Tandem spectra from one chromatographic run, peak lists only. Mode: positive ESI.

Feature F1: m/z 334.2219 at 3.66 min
[107.0836,7], [125.0959,5], [215.1277,100], [216.1305,10], [334.2199,14]

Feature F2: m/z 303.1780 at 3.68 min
[215.1268,17], [303.1776,100]

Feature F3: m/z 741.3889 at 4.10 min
[741.3871,100]

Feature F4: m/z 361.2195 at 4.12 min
[133.0844,3], [174.0741,2], [227.0531,3], [233.0717,4], [359.1982,6], [361.2192,100]

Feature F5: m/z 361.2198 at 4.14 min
[218.0995,3], [277.0908,3], [303.1790,2], [337.1600,3], [359.2046,7], [359.6877,3], [361.2202,100]

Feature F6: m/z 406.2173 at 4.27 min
[251.0823,14], [404.2115,19], [406.2231,100]

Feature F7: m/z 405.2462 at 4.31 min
[404.2177,4], [405.2456,100]

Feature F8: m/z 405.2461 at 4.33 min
[221.1079,4], [403.2329,6], [405.2451,100]

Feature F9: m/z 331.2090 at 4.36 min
[329.1942,12], [331.2090,100]

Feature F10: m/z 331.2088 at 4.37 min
[329.1904,14], [331.2083,100]

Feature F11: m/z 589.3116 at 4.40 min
[133.0857,11], [233.0666,6], [349.1888,5], [393.2110,8], [394.2163,5], [481.2528,5], [586.3005,11], [586.8060,14], [587.3060,7], [589.3109,100]

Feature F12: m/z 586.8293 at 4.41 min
[133.0818,59], [243.1288,54], [261.1330,86], [305.1536,100], [349.1761,53], [393.2112,100], [437.2359,60], [481.2637,64], [564.2713,65]

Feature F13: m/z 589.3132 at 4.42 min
[133.0853,7], [349.1812,5], [393.2064,8], [437.2338,5], [586.2982,7], [586.8077,10], [587.3081,20], [587.8014,6], [589.3114,100]

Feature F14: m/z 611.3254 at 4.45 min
[133.0854,4], [217.1053,5], [349.1858,7], [350.1870,5], [393.2123,12], [437.2393,5], [481.2612,4], [482.2667,4], [569.3109,6], [608.3172,12], [608.8180,21], [609.3219,9], [609.8167,4], [611.3246,100]

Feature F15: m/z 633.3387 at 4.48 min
[437.2381,9], [521.2581,4], [525.2773,5], [608.3271,5], [630.3254,12], [630.8343,22], [631.3267,5], [631.8340,7], [633.3366,100]

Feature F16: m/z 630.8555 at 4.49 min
[99.0453,39], [133.0855,66], [177.1127,39], [261.1340,46], [305.1536,62], [349.1819,40], [393.2086,85], [437.2356,100], [481.2568,42], [608.8200,41]

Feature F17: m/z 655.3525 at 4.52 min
[133.0863,5], [305.1572,6], [393.2098,6], [437.2404,4], [481.2667,4], [525.2896,10], [652.3425,14], [652.8398,7], [653.3493,8], [653.8495,5], [655.3505,100]

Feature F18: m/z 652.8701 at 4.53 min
[133.0851,45], [305.1530,46], [349.1815,38], [393.2098,83], [437.2380,100], [481.2553,72], [525.3021,41]

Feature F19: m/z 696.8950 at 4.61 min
[133.0868,71], [155.0751,68], [217.0994,58], [243.1189,71], [265.1404,67], [305.1587,71], [393.1941,59], [437.2333,76], [525.2831,100]

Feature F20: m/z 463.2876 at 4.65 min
[461.2728,13], [463.2872,100]

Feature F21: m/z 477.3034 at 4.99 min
[475.2470,12], [477.3037,100]

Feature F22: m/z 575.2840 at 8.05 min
[161.0957,8], [455.3376,6], [456.3414,6], [495.3253,5], [575.2836,100]

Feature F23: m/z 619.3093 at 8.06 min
[499.3553,7], [619.3080,100]

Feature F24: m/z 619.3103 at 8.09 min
[177.1110,2], [239.0851,2], [499.3615,8], [500.3665,3], [501.3729,2], [539.3504,3], [619.3110,100]

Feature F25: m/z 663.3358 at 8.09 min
[543.3830,6], [663.3365,100]

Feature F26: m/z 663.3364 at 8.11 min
[543.3867,5], [544.3888,2], [663.3352,100]

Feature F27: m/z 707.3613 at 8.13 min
[587.4218,6], [605.4191,6], [606.4145,5], [607.4214,7], [705.4189,4], [707.3611,100]

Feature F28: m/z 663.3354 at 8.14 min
[543.3892,7], [661.4068,4], [663.3356,100]

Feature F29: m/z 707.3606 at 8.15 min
[587.4196,6], [605.4144,4], [606.4258,4], [607.4265,6], [707.3589,100]

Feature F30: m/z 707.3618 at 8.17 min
[607.4387,9], [707.3618,100]

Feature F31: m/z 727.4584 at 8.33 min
[385.1754,4], [727.4578,100]

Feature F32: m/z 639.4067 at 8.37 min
[553.3071,2], [639.4067,100]

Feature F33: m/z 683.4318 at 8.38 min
[683.4330,100]

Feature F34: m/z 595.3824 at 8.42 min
[156.0789,2], [595.3821,100]

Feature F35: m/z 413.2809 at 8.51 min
[150.1130,10], [165.0892,5], [297.2774,12], [306.2784,100], [307.2828,33], [308.2834,5]

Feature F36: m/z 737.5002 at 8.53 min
[737.4101,2], [737.5015,100]

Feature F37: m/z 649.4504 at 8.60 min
[649.4501,100]

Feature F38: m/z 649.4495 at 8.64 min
[562.3914,3], [649.4494,100]

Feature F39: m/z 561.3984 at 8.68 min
[561.3965,100]

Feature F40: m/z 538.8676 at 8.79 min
[133.0848,100], [144.0745,42], [155.1018,27], [166.0879,27], [177.1119,56], [221.1416,39], [283.2614,37], [289.1605,36], [333.1863,35], [340.3210,93], [341.3211,41], [419.2274,29]

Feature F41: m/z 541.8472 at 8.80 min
[123.1145,7], [133.0873,8], [162.9948,7], [166.0875,11], [340.3243,31], [541.8461,100]

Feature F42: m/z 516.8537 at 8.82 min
[133.0868,100], [144.0752,38], [155.0995,25], [166.0872,22], [177.1148,26], [289.1644,41], [333.1869,45], [357.1994,23], [375.2007,29], [419.2174,20], [421.2287,22]

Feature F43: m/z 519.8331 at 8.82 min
[133.0873,7], [144.0767,6], [160.9758,10], [162.9883,13], [177.1111,6], [232.0605,10], [359.2115,9], [517.3708,100], [519.8304,95]

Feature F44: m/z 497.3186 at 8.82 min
[144.0744,7], [177.1095,8], [188.0994,5], [333.1872,7], [494.3158,6], [494.8081,4], [497.3178,100]

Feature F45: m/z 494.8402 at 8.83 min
[133.0840,94], [144.0766,100], [166.0907,39], [177.1114,81], [333.1865,82], [377.2146,51], [421.2370,51], [427.2083,64], [481.2584,44]

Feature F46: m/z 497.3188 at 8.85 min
[133.0856,16], [144.0744,7], [166.0874,5], [177.1110,8], [333.1879,18], [334.1992,6], [377.2209,8], [494.3125,7], [497.3172,100]

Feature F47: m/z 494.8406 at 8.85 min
[133.0862,100], [144.0763,70], [166.0876,63], [177.1130,69], [289.1588,50], [375.2011,45], [377.2104,84], [417.1600,38], [427.2118,67], [481.2594,43]

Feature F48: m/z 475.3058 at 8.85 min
[144.0785,5], [177.1090,8], [277.0909,4], [333.1866,7], [377.2191,6], [472.2993,5], [472.7960,6], [473.3457,79], [475.3055,100]

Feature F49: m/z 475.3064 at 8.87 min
[144.0748,5], [166.0896,8], [177.1139,5], [282.2764,16], [421.2351,5], [473.3438,61], [475.3059,100]

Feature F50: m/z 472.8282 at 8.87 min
[133.0866,100], [134.0909,30], [144.0744,30], [166.0911,38], [177.1129,81], [282.2770,48], [289.1567,32], [333.1842,62], [377.2187,51], [413.2921,33], [438.2268,29], [471.2369,47]

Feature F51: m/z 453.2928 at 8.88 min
[144.0749,9], [166.0888,10], [177.1113,9], [289.1686,6], [377.2113,17], [450.7866,12], [453.2916,100]

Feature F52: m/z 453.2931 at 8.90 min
[133.0874,7], [177.1104,6], [178.1156,6], [370.3007,7], [371.3026,10], [377.2180,7], [453.2928,100]

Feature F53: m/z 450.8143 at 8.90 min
[133.0878,6], [144.0762,4], [177.1120,7], [333.1906,5], [369.2964,100], [370.3018,29], [371.3068,8], [377.2155,7], [437.2392,5]

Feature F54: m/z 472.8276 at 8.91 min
[142.9386,13], [391.2813,11], [471.2357,100]

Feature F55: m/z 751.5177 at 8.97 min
[283.2618,3], [751.5159,100]

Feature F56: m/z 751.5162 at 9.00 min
[283.2615,4], [751.5167,100]

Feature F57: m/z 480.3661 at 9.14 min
[133.0872,9], [177.1115,5], [183.2117,3], [195.1223,3], [239.1478,4], [271.2647,2], [283.1763,11], [284.1797,2], [480.3662,100]

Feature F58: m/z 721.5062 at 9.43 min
[721.5048,100]

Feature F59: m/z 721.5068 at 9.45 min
[721.5068,100]

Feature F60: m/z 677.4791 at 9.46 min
[677.3527,1], [677.4805,100]

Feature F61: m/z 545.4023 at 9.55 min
[545.4023,100]

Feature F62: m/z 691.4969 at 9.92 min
[177.1117,1], [691.4962,100]

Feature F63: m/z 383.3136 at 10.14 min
[338.3799,3], [350.3757,2], [368.3867,11], [383.3127,100]

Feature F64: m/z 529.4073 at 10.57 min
[527.3893,2], [529.4073,100]

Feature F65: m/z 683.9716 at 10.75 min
[133.0861,100], [144.0763,35], [166.0916,47], [177.1136,73], [221.1368,39], [333.1901,50]

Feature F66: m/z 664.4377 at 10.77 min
[133.0861,8], [144.0794,4], [166.0878,7], [177.1110,7], [188.1020,6], [427.3011,4], [664.4354,100]

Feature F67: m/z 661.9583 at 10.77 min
[117.0921,30], [133.0860,100], [134.0862,30], [144.0764,65], [155.0965,25], [166.0890,81], [177.1116,54], [221.1341,25], [377.2120,34], [657.3703,29], [659.4598,34]

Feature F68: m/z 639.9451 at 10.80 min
[133.0861,100], [134.0879,26], [144.0762,71], [177.1116,88], [188.1005,68], [221.1358,32], [377.2149,46], [421.2422,35]

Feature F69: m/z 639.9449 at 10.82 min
[133.0858,100], [144.0757,75], [166.0894,41], [177.1115,60], [188.0992,39], [221.1360,34], [377.2176,51], [421.2333,37], [507.2697,34]

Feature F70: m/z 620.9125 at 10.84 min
[133.0850,9], [144.0772,9], [166.0882,7], [177.1109,8], [188.0991,8], [221.1375,5], [333.1846,5], [421.2364,7], [620.9113,100]

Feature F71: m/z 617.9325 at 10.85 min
[133.0877,43], [144.0752,53], [166.0892,27], [177.1098,38], [210.1171,14], [221.1390,21], [333.1823,16], [377.2148,32], [419.2264,14], [421.2500,19], [427.3059,17], [525.2976,19], [569.3201,14], [615.4417,100]

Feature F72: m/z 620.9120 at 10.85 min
[133.0837,7], [177.1113,6], [377.2139,5], [620.9110,100]

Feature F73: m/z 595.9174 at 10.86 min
[133.0852,100], [144.0768,54], [166.0874,42], [177.1119,73], [210.1215,30], [377.2101,30], [421.2374,43]

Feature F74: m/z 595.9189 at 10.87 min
[124.0808,46], [133.0869,69], [144.0768,100], [166.0872,87], [177.1085,74], [221.1388,47], [377.2165,49], [419.2212,43], [513.3714,46], [569.3104,40]

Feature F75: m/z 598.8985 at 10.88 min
[133.0852,9], [144.0720,6], [166.0886,20], [333.1902,6], [377.2079,7], [421.2380,6], [598.8985,100]

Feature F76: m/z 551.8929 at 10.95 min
[124.0784,24], [134.0867,24], [144.0774,83], [166.0894,29], [177.1117,100], [188.1048,24], [210.1158,23], [265.1605,22], [377.2125,32], [421.2457,30]

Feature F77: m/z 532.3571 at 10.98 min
[144.0752,5], [166.0875,7], [177.1131,7], [188.1031,5], [377.2119,6], [419.2235,5], [421.2373,5], [525.2946,5], [532.3568,100]

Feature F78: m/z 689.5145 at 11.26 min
[689.5154,100]

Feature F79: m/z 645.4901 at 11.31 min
[643.4695,5], [645.4905,100]

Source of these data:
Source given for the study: Homo sapiens
Mass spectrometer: maXis
Preparation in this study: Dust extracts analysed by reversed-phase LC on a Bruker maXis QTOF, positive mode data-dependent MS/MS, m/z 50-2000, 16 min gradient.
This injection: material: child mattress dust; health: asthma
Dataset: Mattress Dust
Tags: asthma
